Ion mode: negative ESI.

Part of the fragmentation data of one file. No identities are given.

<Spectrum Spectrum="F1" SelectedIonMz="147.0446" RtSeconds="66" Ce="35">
<moz>84.956 85.033 128.948 130.019</moz>
<I>4 3 100 3</I>
</Spectrum>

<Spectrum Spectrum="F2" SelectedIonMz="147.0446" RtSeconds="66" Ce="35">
<moz>84.996 85.033 128.997</moz>
<I>4 3 100</I>
</Spectrum>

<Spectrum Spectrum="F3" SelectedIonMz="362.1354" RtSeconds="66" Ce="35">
<moz>143.057 200.055 218.067 219.071 241.997 264.114 272.112 275.095 276.022 300.128 326.110 344.122 345.125</moz>
<I>2 8 100 7 5 6 4 2 3 6 3 74 9</I>
</Spectrum>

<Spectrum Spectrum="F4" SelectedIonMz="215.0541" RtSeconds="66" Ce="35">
<moz>178.986</moz>
<I>100</I>
</Spectrum>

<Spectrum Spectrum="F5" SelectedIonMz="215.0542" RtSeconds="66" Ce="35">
<moz>161.048 179.036</moz>
<I>7 100</I>
</Spectrum>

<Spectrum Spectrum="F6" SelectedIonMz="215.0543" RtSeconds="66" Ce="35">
<moz>143.029 179.045</moz>
<I>2 100</I>
</Spectrum>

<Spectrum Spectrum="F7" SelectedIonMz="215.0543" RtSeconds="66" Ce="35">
<moz>178.967 179.998</moz>
<I>100 5</I>
</Spectrum>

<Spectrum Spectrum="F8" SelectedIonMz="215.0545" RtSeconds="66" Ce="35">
<moz>179.078</moz>
<I>100</I>
</Spectrum>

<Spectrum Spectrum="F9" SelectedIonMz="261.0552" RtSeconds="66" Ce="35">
<moz>96.970 181.090 200.016 201.008 223.854 225.851</moz>
<I>100 3 2 4 5 3</I>
</Spectrum>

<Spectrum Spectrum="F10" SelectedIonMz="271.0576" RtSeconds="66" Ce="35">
<moz>96.009 96.958 115.001 168.026 169.030 173.053 183.073 227.075</moz>
<I>13 2 63 100 6 6 2 4</I>
</Spectrum>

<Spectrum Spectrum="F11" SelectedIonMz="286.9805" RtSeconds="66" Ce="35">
<moz>166.944</moz>
<I>100</I>
</Spectrum>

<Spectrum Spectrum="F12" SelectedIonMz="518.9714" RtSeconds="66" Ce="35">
<moz>326.934 420.993 421.997 501.030</moz>
<I>11 100 11 8</I>
</Spectrum>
